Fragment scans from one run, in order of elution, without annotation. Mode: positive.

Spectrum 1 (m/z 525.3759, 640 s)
#m/e, intensity
523.382, 4
504.372, 10
483.366, 4
482.371, 14
481.364, 46
465.367, 14
464.361, 47
463.355, 100
267.173, 5
245.184, 3
177.110, 4
169.097, 4
133.085, 5
83.019, 15

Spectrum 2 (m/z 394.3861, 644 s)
#m/e, intensity
379.243, 7
336.324, 84
319.298, 100
315.246, 8
301.286, 20
252.236, 10
224.202, 10
156.143, 8
153.131, 8
137.134, 9
109.101, 7
97.098, 11
95.085, 10
89.062, 9

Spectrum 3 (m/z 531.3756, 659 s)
#m/e, intensity
531.370, 56
439.268, 33
399.272, 35
343.212, 54
337.177, 29
314.187, 22
313.181, 100
309.139, 20
295.170, 23
269.140, 71
253.073, 28
251.146, 23
213.077, 63
209.094, 16

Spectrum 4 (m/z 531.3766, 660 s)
#m/e, intensity
531.371, 57
439.270, 44
399.274, 20
343.211, 32
337.185, 21
314.185, 20
313.180, 100
309.132, 17
295.173, 33
269.139, 45
267.174, 21
251.148, 37
249.166, 15
213.077, 25

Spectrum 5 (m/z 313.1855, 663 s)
#m/e, intensity
313.181, 100
295.173, 10
285.191, 8
267.175, 6
249.165, 7
239.183, 6
235.112, 7
225.128, 6
183.104, 8
173.093, 7
163.114, 6
161.098, 6
143.089, 6
105.066, 6

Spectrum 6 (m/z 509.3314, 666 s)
#m/e, intensity
447.286, 3
355.185, 5
339.188, 2
338.184, 15
337.179, 100
319.168, 3
288.943, 2

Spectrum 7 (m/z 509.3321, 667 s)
#m/e, intensity
490.411, 2
448.280, 3
447.283, 5
355.190, 2
339.178, 3
338.180, 22
337.179, 100
195.137, 2
88.076, 2

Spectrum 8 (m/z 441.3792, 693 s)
#m/e, intensity
441.374, 100
423.359, 15
273.223, 5
269.227, 7
236.176, 6
235.172, 28
217.199, 8
189.164, 9
175.151, 5
161.136, 6
149.135, 9
147.117, 5
123.116, 5
95.085, 6

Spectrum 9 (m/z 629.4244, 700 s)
#m/e, intensity
569.431, 12
568.417, 36
553.379, 26
497.317, 13
441.249, 16
396.277, 12
381.229, 44
367.178, 13
326.168, 22
325.164, 100
308.147, 16
269.103, 55
251.093, 90
209.083, 45

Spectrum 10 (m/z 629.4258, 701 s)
#m/e, intensity
569.428, 13
568.420, 52
553.380, 20
441.245, 18
396.279, 16
381.229, 42
367.179, 19
326.175, 17
325.167, 100
308.152, 22
270.106, 19
269.104, 63
251.094, 97
209.084, 64

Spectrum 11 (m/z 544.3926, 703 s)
#m/e, intensity
468.341, 7
467.336, 29
411.272, 9
356.213, 21
355.212, 90
337.201, 11
299.150, 8
295.191, 9
281.141, 60
243.088, 9
226.083, 14
225.078, 100
207.066, 12
183.067, 57

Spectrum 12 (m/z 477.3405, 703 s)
#m/e, intensity
477.335, 100
475.394, 1
475.311, 5
262.271, 1
135.116, 1
106.970, 1
88.076, 1
82.072, 1

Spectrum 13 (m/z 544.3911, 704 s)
#m/e, intensity
468.342, 10
467.335, 35
356.215, 24
355.212, 100
337.201, 13
299.151, 11
282.143, 9
281.139, 65
263.129, 14
243.088, 10
226.079, 12
225.077, 97
207.068, 20
183.067, 54

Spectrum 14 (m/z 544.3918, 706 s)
#m/e, intensity
482.382, 11
468.343, 14
467.336, 40
411.274, 14
356.215, 12
355.212, 76
295.191, 10
282.143, 14
281.139, 68
243.087, 9
225.077, 100
207.066, 22
185.082, 9
183.066, 49

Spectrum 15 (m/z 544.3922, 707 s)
#m/e, intensity
482.387, 24
468.341, 21
467.338, 62
411.276, 22
356.215, 16
355.211, 60
299.150, 15
282.145, 15
281.140, 99
243.087, 15
225.077, 100
207.066, 32
185.082, 40
183.067, 66

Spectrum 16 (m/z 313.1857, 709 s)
#m/e, intensity
313.182, 100
298.311, 53
295.171, 13
285.187, 5
267.177, 6
253.123, 4
239.185, 3
225.126, 6
207.118, 5
171.121, 4
163.110, 3
121.067, 4
119.084, 4
105.068, 4

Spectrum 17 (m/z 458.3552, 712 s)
#m/e, intensity
441.322, 14
367.246, 6
312.189, 18
311.187, 79
271.190, 10
269.175, 24
256.129, 15
255.124, 100
199.061, 30
182.054, 7
181.051, 81
159.067, 7
157.051, 33
109.064, 6

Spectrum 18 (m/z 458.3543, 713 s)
#m/e, intensity
441.320, 11
367.249, 7
312.189, 12
311.188, 75
271.191, 15
269.176, 24
256.129, 17
255.124, 100
199.061, 29
182.055, 9
181.051, 81
159.065, 11
157.051, 31
141.056, 13

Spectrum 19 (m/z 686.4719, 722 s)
#m/e, intensity
558.314, 8
557.308, 28
503.254, 3
502.250, 14
501.247, 49
447.191, 5
446.189, 25
445.256, 3
445.185, 100
335.186, 10
280.129, 6
279.125, 37
219.176, 8
149.060, 5

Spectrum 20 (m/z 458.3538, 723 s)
#m/e, intensity
443.384, 11
441.321, 8
426.378, 7
425.377, 38
367.247, 19
311.185, 11
256.127, 12
255.124, 100
247.204, 4
203.182, 4
199.062, 29
191.181, 9
181.051, 43
109.102, 3

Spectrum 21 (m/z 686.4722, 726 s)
#m/e, intensity
558.316, 9
557.308, 21
502.247, 12
501.246, 55
465.369, 6
446.188, 18
445.185, 100
425.371, 4
335.186, 8
279.124, 30
219.177, 7
205.124, 4
149.063, 4
107.048, 2

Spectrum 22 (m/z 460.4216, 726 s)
#m/e, intensity
444.390, 11
443.388, 28
426.382, 29
425.377, 100
407.372, 9
259.207, 10
247.206, 19
229.196, 10
217.196, 9
205.196, 6
203.182, 11
191.181, 31
127.112, 8
109.101, 9

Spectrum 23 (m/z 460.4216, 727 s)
#m/e, intensity
444.391, 9
443.387, 25
426.382, 33
425.378, 100
407.365, 10
259.205, 10
247.207, 18
229.197, 11
217.196, 10
205.194, 9
203.181, 11
191.181, 28
109.101, 6
95.086, 6

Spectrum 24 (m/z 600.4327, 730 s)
#m/e, intensity
583.396, 2
314.185, 19
313.182, 100
296.174, 3
295.170, 15
285.187, 2
277.161, 3
267.176, 4
253.122, 4
249.166, 2
225.127, 3
211.114, 3
191.106, 3
163.112, 3

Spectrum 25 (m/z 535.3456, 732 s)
#m/e, intensity
535.339, 100
355.187, 3
339.179, 2
338.180, 10
337.178, 66
313.179, 8
221.153, 2

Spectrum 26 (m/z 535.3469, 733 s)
#m/e, intensity
535.339, 100
355.196, 3
338.183, 13
337.178, 71
319.173, 4
313.180, 4

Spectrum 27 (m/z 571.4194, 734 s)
#m/e, intensity
511.390, 41
425.251, 45
315.152, 31
313.177, 58
301.217, 53
295.120, 36
257.068, 35
255.138, 27
253.071, 60
241.073, 56
240.062, 61
239.057, 100
197.086, 29
157.117, 30

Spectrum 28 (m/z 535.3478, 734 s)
#m/e, intensity
355.193, 3
339.183, 3
338.181, 16
337.178, 100
319.163, 2
313.180, 8
221.153, 4
88.076, 3

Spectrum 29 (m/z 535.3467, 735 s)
#m/e, intensity
475.306, 3
474.305, 2
473.304, 11
355.193, 5
339.191, 4
338.183, 22
337.247, 2
337.179, 100
320.180, 2
313.182, 9
299.313, 2
221.155, 4
88.077, 5

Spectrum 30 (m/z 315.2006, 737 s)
#m/e, intensity
315.197, 55
298.180, 31
297.188, 100
269.191, 26
241.120, 25
227.148, 29
222.139, 28
201.128, 33
199.112, 26
187.113, 26
173.135, 46
173.095, 26
161.096, 35
147.082, 47

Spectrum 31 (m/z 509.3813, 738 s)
#m/e, intensity
507.282, 24
490.420, 23
473.395, 19
448.157, 15
409.388, 14
402.300, 17
381.220, 27
315.193, 20
314.950, 13
306.181, 13
285.220, 100
159.113, 22
148.121, 15
82.955, 15

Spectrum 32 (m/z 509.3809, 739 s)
#m/e, intensity
491.426, 34
490.411, 50
465.365, 29
451.313, 23
381.223, 50
285.221, 100
283.184, 25
267.211, 76
173.135, 33
163.147, 40
147.117, 35
127.116, 20
93.069, 28
80.948, 21

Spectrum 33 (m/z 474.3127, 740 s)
#m/e, intensity
440.365, 21
439.353, 54
421.351, 23
414.330, 19
413.322, 13
307.202, 24
291.269, 19
284.193, 15
283.190, 69
203.184, 13
189.089, 17
171.066, 100
153.054, 90

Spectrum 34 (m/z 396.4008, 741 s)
#m/e, intensity
379.253, 2
339.346, 15
338.341, 100
321.317, 12
303.305, 5
226.215, 4
212.201, 2
142.124, 6
128.110, 4
125.136, 3
125.097, 2
109.101, 3
97.104, 3
83.087, 2

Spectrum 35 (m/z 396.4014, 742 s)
#m/e, intensity
339.348, 13
338.343, 100
322.321, 3
321.317, 21
303.308, 5
170.157, 3
163.150, 3
156.143, 2
149.135, 2
123.120, 2
111.115, 2
109.101, 2
97.103, 5
95.085, 3

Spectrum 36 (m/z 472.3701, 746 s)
#m/e, intensity
456.343, 3
455.337, 13
395.316, 5
343.211, 4
325.202, 4
285.201, 2
284.196, 20
283.193, 100
172.070, 6
171.067, 71
154.060, 8
153.056, 84

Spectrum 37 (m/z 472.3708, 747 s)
#m/e, intensity
456.340, 5
455.338, 15
395.317, 6
343.213, 4
325.202, 4
285.198, 3
284.196, 23
283.193, 100
172.071, 7
171.067, 71
154.059, 9
153.057, 79

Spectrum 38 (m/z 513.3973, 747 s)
#m/e, intensity
495.373, 12
313.180, 8
283.170, 6
263.147, 8
255.118, 9
254.112, 25
253.107, 100
235.099, 25
207.106, 11
193.090, 9
137.130, 8
109.104, 6
95.081, 10
81.070, 6

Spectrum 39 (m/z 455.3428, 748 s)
#m/e, intensity
339.352, 2
338.341, 4
285.196, 2
284.195, 13
283.192, 63
269.227, 9
172.072, 8
171.067, 72
154.061, 9
153.056, 100

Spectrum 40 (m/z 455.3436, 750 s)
#m/e, intensity
441.384, 3
423.370, 3
287.236, 9
285.197, 3
284.194, 12
283.190, 64
270.230, 4
269.225, 13
172.071, 9
171.065, 77
160.122, 3
154.058, 11
153.056, 100
107.086, 3

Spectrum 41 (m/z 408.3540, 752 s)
#m/e, intensity
336.262, 5
335.257, 22
279.196, 7
223.135, 11
185.083, 2
168.076, 12
167.071, 100
150.064, 4
149.060, 36
113.132, 6
107.049, 15

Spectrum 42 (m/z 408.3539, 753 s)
#m/e, intensity
391.322, 2
336.260, 5
335.258, 25
279.196, 5
223.134, 11
185.084, 2
168.075, 11
167.072, 100
150.064, 3
149.060, 33
113.132, 5
107.049, 13

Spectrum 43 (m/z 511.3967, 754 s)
#m/e, intensity
473.291, 52
368.886, 42
345.786, 44
327.205, 45
315.198, 52
253.104, 100
237.182, 39
237.111, 65
225.157, 40
211.132, 62
205.105, 40
189.133, 43
109.102, 53
88.078, 41

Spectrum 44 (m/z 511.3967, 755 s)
#m/e, intensity
509.372, 65
496.374, 28
495.369, 46
430.009, 26
313.173, 47
285.221, 68
267.206, 30
253.110, 100
234.803, 26
161.090, 45
136.086, 27
135.129, 33
121.118, 30
102.058, 25

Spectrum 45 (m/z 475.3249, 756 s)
#m/e, intensity
473.300, 100
415.317, 3
414.308, 15
413.304, 46
289.251, 5
284.195, 7
283.189, 10
189.091, 4
172.068, 5
171.064, 12
154.058, 4
153.054, 10
88.075, 20

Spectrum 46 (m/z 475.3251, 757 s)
#m/e, intensity
473.303, 100
414.302, 10
413.300, 28
309.225, 6
189.089, 7
172.071, 6
171.065, 7
153.055, 9
88.076, 9

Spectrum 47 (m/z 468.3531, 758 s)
#m/e, intensity
287.236, 58
286.224, 23
285.222, 100
269.228, 44
267.211, 30
213.164, 12
201.164, 11
187.150, 11
173.133, 10
161.132, 10
159.117, 13
149.097, 37
121.101, 11
107.049, 11

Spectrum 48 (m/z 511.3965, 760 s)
#m/e, intensity
511.393, 16
509.359, 5
496.370, 6
495.367, 21
473.300, 7
453.325, 4
285.224, 6
257.236, 6
254.112, 24
253.146, 5
253.109, 100
235.099, 18
207.147, 5
207.103, 5

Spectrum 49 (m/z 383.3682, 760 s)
#m/e, intensity
381.311, 100
325.303, 17
254.204, 15
247.240, 19
209.188, 15
208.137, 14
198.182, 12
194.121, 20
192.183, 13
179.140, 12
163.148, 13
135.117, 25
127.039, 12
83.087, 15

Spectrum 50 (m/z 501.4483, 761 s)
#m/e, intensity
499.360, 8
443.394, 12
426.379, 15
425.379, 100
407.388, 7
229.197, 10
191.182, 12
177.167, 23
165.092, 9
153.152, 7
149.135, 10
135.120, 10
121.100, 19
109.104, 9

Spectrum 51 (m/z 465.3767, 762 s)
#m/e, intensity
463.324, 8
285.221, 100
267.210, 19
257.237, 14
227.175, 9
201.160, 9
187.147, 8
173.135, 11
161.096, 12
149.136, 8
149.097, 31
147.120, 12
133.102, 9
107.048, 12

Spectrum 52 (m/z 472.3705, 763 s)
#m/e, intensity
395.315, 7
284.193, 3
283.192, 17
189.077, 4
173.076, 2
172.069, 10
171.067, 100
154.059, 2
153.056, 22
125.060, 3

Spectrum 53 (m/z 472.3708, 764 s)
#m/e, intensity
396.319, 3
395.315, 9
284.195, 4
283.191, 20
189.077, 4
173.076, 2
172.070, 11
171.067, 100
154.059, 2
153.056, 23
135.044, 2
125.060, 2

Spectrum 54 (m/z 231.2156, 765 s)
#m/e, intensity
231.212, 100
189.165, 5
187.148, 2
175.149, 10
161.134, 5
149.131, 7
147.118, 2
135.115, 16
123.116, 10
121.100, 9
109.105, 6
107.085, 2
95.085, 8
81.066, 3

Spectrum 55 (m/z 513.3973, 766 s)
#m/e, intensity
511.392, 100
496.387, 55
495.368, 64
451.383, 52
414.925, 50
359.855, 47
285.270, 54
253.107, 51
211.142, 45
177.063, 62
153.061, 54
141.869, 45
102.050, 52
89.072, 54

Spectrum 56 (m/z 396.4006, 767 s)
#m/e, intensity
379.249, 14
339.340, 15
338.342, 100
321.316, 17
189.094, 6
172.067, 7
171.092, 6
171.065, 80
153.055, 68
135.115, 15
125.058, 6
112.080, 10
111.115, 9
93.020, 6

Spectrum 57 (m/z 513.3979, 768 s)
#m/e, intensity
511.399, 100
454.292, 41
383.237, 43
376.322, 37
334.964, 53
293.147, 47
283.169, 44
255.116, 40
248.153, 53
163.072, 45
127.077, 40
107.046, 41
105.070, 50
99.119, 44

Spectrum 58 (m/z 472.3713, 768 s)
#m/e, intensity
396.319, 3
395.316, 9
284.195, 4
283.192, 21
189.077, 4
172.070, 10
171.067, 100
153.056, 23
125.060, 3

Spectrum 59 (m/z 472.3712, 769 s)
#m/e, intensity
396.317, 2
395.315, 9
284.195, 4
283.191, 21
189.077, 4
172.070, 10
171.067, 100
153.056, 23
135.044, 2

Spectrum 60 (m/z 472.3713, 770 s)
#m/e, intensity
396.319, 2
395.314, 8
287.239, 4
284.194, 4
283.192, 20
269.227, 4
213.077, 2
189.078, 5
172.069, 9
171.067, 100
154.058, 2
153.056, 23

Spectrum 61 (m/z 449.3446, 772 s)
#m/e, intensity
409.289, 16
391.279, 100
289.124, 15
287.236, 51
269.230, 37
227.119, 34
224.138, 14
217.158, 14
195.151, 14
171.120, 26
149.095, 13
133.090, 29
107.085, 16
80.952, 13

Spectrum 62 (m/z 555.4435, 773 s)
#m/e, intensity
478.392, 2
366.264, 7
364.249, 2
272.152, 2
256.144, 2
255.143, 15
254.140, 100
252.124, 4
237.132, 3
236.129, 18
234.113, 4
218.118, 3
208.136, 2

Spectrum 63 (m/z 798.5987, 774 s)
#m/e, intensity
393.290, 3
392.287, 24
391.285, 86
280.164, 6
279.161, 30
261.150, 12
168.039, 4
167.035, 43
150.028, 9
149.025, 100
113.133, 27
71.085, 4

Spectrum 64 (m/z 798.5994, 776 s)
#m/e, intensity
393.290, 3
392.288, 21
391.286, 100
280.164, 5
279.161, 25
261.150, 11
168.039, 3
167.036, 34
150.028, 7
149.025, 95
113.133, 22
71.085, 2

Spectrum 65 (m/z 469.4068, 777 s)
#m/e, intensity
452.373, 15
340.249, 23
322.239, 18
287.238, 32
269.228, 27
229.128, 13
228.125, 96
215.182, 5
211.118, 12
210.114, 100
182.118, 7
171.067, 27
149.097, 7
113.133, 6

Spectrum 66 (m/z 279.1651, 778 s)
#m/e, intensity
233.134, 7
167.033, 13
150.026, 5
149.024, 100
117.070, 3
91.054, 3

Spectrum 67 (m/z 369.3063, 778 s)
#m/e, intensity
257.177, 6
145.051, 25
128.043, 8
127.040, 100
99.044, 20
71.084, 2

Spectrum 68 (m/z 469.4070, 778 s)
#m/e, intensity
452.374, 17
340.248, 22
322.238, 21
288.241, 6
287.238, 29
269.227, 25
229.128, 13
228.125, 99
211.117, 14
210.114, 100
182.118, 8
171.066, 8
149.097, 8
113.133, 6

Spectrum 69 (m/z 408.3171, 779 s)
#m/e, intensity
391.290, 6
319.151, 2
279.156, 10
217.124, 2
195.123, 3
191.180, 3
167.061, 3
167.034, 29
150.025, 8
149.136, 3
149.024, 100
71.083, 4

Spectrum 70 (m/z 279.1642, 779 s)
#m/e, intensity
234.132, 3
233.132, 11
179.086, 3
167.034, 6
150.026, 6
149.024, 100
117.073, 6
105.071, 2
91.055, 2

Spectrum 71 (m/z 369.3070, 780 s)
#m/e, intensity
257.176, 6
146.054, 2
145.051, 30
128.043, 8
127.040, 100
113.133, 3
99.044, 20
71.085, 3

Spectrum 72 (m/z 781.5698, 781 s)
#m/e, intensity
415.271, 3
414.269, 27
413.267, 100
393.285, 3
392.285, 26
391.282, 96

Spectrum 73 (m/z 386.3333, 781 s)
#m/e, intensity
370.303, 3
369.301, 10
258.180, 3
257.176, 18
239.165, 4
146.054, 3
145.051, 39
128.043, 7
127.040, 100
113.133, 5
99.044, 11

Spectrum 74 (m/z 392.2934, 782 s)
#m/e, intensity
279.160, 8
168.038, 3
167.035, 28
150.027, 10
149.025, 100
113.132, 2

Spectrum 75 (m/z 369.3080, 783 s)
#m/e, intensity
257.176, 5
145.051, 25
128.043, 7
127.040, 100
113.133, 3
99.044, 17
71.084, 2

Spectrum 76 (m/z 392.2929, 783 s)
#m/e, intensity
279.158, 10
168.038, 2
167.035, 29
150.028, 10
149.024, 100
113.133, 2

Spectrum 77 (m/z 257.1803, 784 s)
#m/e, intensity
240.158, 2
216.175, 2
173.133, 2
163.151, 2
146.050, 3
145.054, 11
128.043, 10
127.039, 100
119.983, 3
99.042, 13
82.946, 3
80.939, 2
71.084, 2

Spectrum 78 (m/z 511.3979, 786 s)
#m/e, intensity
511.394, 100
477.424, 12
452.376, 13
391.276, 9
285.236, 12
267.212, 12
257.228, 11
257.190, 10
229.195, 9
215.141, 9
211.149, 13
210.112, 9
163.153, 12
90.078, 10

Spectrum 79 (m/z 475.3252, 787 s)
#m/e, intensity
473.332, 28
413.265, 80
307.227, 14
307.203, 19
291.270, 35
288.228, 16
287.226, 22
284.193, 16
233.082, 28
172.068, 43
171.066, 100
153.056, 18
149.094, 21
88.076, 18

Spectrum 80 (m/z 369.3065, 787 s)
#m/e, intensity
257.177, 5
145.049, 27
128.042, 6
127.040, 100
113.134, 2
99.043, 22
71.085, 2

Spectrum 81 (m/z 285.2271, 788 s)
#m/e, intensity
267.213, 100
229.158, 28
211.152, 28
187.150, 30
161.092, 31
159.117, 34
149.135, 20
147.121, 36
145.105, 23
133.101, 28
121.101, 28
119.084, 51
107.084, 28
95.086, 21

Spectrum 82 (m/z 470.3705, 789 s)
#m/e, intensity
286.225, 22
285.223, 100
268.215, 8
267.212, 38
257.227, 16
243.212, 8
228.124, 11
227.181, 9
210.114, 13
201.165, 9
171.066, 20
161.096, 9
159.118, 7
151.113, 10

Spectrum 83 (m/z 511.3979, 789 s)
#m/e, intensity
511.393, 100
493.419, 17
492.420, 30
286.227, 35
285.220, 99
267.204, 21
257.226, 22
201.175, 27
190.168, 16
177.141, 21
175.155, 38
161.098, 41
95.089, 25
88.074, 23

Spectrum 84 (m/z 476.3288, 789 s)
#m/e, intensity
474.330, 100
418.262, 51
391.283, 21
307.208, 31
191.105, 27
172.069, 49
171.066, 51
153.057, 19

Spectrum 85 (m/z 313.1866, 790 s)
#m/e, intensity
295.171, 100
271.269, 23
267.164, 26
253.126, 42
235.110, 31
225.126, 44
224.120, 26
207.115, 28
201.131, 25
201.090, 58
183.099, 31
177.121, 22
177.095, 24
109.101, 31

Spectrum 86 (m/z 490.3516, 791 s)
#m/e, intensity
475.400, 4
475.322, 5
474.320, 34
473.317, 100
418.260, 3
417.257, 13

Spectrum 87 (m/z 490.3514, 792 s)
#m/e, intensity
475.388, 2
475.328, 5
474.320, 30
473.316, 100
453.370, 2
418.258, 3
417.332, 4
417.257, 12
399.325, 3

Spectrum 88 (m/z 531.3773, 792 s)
#m/e, intensity
476.320, 25
473.320, 90
316.194, 29
315.189, 100
297.190, 73
269.191, 32
265.157, 27
239.153, 27
203.104, 24
201.130, 42
173.097, 51
159.082, 56
133.103, 36
88.074, 40

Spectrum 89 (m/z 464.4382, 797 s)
#m/e, intensity
449.411, 4
448.405, 30
447.482, 3
447.403, 100
341.342, 3
196.127, 3
195.123, 30
177.113, 7
133.086, 19
99.119, 2
89.059, 17
85.102, 4

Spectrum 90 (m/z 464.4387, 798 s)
#m/e, intensity
449.410, 4
448.406, 25
447.403, 100
341.336, 3
196.128, 4
195.124, 29
177.113, 7
151.098, 2
133.088, 11
107.070, 2
89.059, 10
85.100, 2

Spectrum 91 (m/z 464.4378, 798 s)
#m/e, intensity
464.431, 5
449.411, 3
448.406, 26
447.403, 100
341.340, 3
253.291, 2
195.123, 26
177.114, 6
151.101, 2
133.085, 13
89.059, 13

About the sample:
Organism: Euphorbia myrsinites
MS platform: Maxis II q-TOF
Preparation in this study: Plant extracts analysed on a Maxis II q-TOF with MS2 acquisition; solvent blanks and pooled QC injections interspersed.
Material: stem
Project: Various plant parts
Keywords: Euphorbia, LC-MS
